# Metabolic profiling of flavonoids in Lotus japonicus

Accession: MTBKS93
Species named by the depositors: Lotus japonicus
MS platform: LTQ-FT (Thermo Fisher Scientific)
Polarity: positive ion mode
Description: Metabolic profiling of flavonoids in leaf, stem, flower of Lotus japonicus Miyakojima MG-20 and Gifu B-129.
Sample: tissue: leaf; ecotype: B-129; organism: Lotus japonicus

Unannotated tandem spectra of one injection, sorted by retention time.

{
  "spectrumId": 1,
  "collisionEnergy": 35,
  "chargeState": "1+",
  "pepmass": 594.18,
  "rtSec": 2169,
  "ms2": [[212.96, 75], [230.94, 52], [286.83, 64], [286.98, 65], [328.91, 75], [346.91, 184], [347.98, 26], [424.88, 54], [426.57, 47], [426.94, 59], [432.90, 148], [442.84, 121], [448.87, 64], [540.43, 43], [540.63, 42], [558.82, 999], [559.81, 211], [561.85, 39], [572.77, 32], [576.32, 35], [576.73, 29], [577.05, 35]]
}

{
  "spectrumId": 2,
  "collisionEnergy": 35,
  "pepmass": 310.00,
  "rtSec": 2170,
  "ms2": [[174.90, 46], [176.87, 125], [201.86, 167], [202.95, 63], [203.92, 205], [207.91, 92], [208.95, 114], [210.00, 61], [210.97, 79], [239.90, 62], [243.92, 392], [245.00, 248], [246.00, 830], [246.92, 194], [266.81, 76], [267.03, 54], [267.86, 823], [268.72, 53], [268.90, 54], [280.96, 158], [281.88, 999], [282.87, 183]]
}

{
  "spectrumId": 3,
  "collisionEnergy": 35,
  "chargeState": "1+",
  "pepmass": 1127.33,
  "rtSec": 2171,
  "ms2": [[487.03, 22], [515.05, 31], [532.84, 30], [533.08, 42], [694.99, 83], [865.19, 25], [995.65, 20], [996.54, 65], [1039.43, 25], [1039.71, 27], [1048.97, 39], [1063.67, 21], [1066.43, 102], [1066.66, 99], [1067.52, 999], [1068.59, 288], [1069.61, 59], [1097.50, 42], [1107.55, 271], [1108.18, 37], [1108.57, 76]]
}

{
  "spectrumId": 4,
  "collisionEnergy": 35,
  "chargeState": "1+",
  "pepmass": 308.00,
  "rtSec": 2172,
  "ms2": [[174.91, 119], [177.03, 55], [179.95, 50], [201.88, 492], [202.94, 37], [208.00, 120], [209.02, 120], [215.85, 26], [222.85, 20], [237.87, 44], [243.99, 999], [244.95, 231], [245.82, 32], [246.03, 33], [265.91, 742], [266.82, 84], [279.88, 839], [280.92, 131]]
}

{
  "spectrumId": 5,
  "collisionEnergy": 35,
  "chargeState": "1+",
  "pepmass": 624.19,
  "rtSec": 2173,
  "ms2": [[230.95, 155], [243.09, 77], [329.03, 90], [340.99, 77], [346.88, 763], [347.95, 105], [348.16, 52], [437.05, 83], [437.95, 59], [454.91, 215], [456.79, 211], [457.08, 147], [472.62, 105], [472.94, 113], [588.74, 999], [589.46, 101], [589.78, 198], [596.21, 52], [605.13, 62], [606.34, 82], [606.71, 64], [607.09, 57]]
}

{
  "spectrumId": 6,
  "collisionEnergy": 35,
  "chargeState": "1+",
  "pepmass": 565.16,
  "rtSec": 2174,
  "ms2": [[287.04, 307], [418.90, 166], [419.99, 25], [432.89, 999], [433.98, 93], [545.92, 28], [546.12, 29]]
}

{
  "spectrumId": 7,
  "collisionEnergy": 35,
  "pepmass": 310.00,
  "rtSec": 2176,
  "ms2": [[174.91, 38], [176.98, 278], [180.04, 41], [201.94, 142], [202.91, 45], [203.87, 182], [204.91, 30], [208.02, 63], [209.04, 96], [210.03, 59], [211.01, 38], [239.87, 36], [243.99, 285], [244.96, 190], [245.95, 629], [246.92, 145], [266.85, 88], [267.80, 571], [268.84, 70], [280.95, 104], [281.90, 999], [282.96, 114]]
}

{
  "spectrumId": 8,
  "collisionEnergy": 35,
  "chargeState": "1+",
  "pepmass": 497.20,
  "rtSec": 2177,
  "ms2": [[249.08, 40], [270.99, 65], [271.25, 28], [288.86, 24], [289.13, 21], [393.24, 23], [411.14, 118], [412.13, 36], [435.16, 54], [452.09, 24], [453.14, 999], [454.15, 220], [455.04, 24], [479.01, 26]]
}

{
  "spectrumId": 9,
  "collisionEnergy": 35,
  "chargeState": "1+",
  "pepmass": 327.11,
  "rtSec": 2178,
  "ms2": [[176.99, 999], [308.96, 29]]
}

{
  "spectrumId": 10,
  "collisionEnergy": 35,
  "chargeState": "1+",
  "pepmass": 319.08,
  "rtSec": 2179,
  "ms2": [[146.91, 24], [154.87, 137], [168.92, 416], [169.88, 32], [172.91, 999], [173.96, 80], [186.97, 402], [187.99, 29], [256.87, 80], [273.04, 190], [273.92, 38], [278.78, 23], [301.00, 997], [302.01, 127], [310.60, 22]]
}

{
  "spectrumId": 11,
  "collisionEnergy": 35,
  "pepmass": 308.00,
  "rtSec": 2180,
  "ms2": [[144.92, 72], [174.94, 108], [176.95, 999], [179.81, 39], [179.98, 24], [201.84, 239], [207.99, 109], [208.95, 89], [215.98, 27], [237.90, 32], [243.95, 647], [244.94, 202], [245.91, 36], [265.81, 517], [266.70, 25], [266.90, 25], [279.92, 759], [280.96, 111], [282.20, 25]]
}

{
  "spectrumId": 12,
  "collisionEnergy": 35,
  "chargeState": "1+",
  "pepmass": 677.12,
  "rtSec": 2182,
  "ms2": [[349.06, 70], [350.10, 83], [350.96, 68], [437.07, 44], [455.05, 75], [464.88, 73], [482.88, 88], [498.79, 80], [499.07, 70], [508.89, 50], [526.90, 261], [527.90, 59], [543.74, 159], [544.80, 198], [640.84, 368], [641.86, 82], [657.14, 51], [657.53, 66], [657.88, 127], [658.19, 124], [658.83, 999], [659.90, 160]]
}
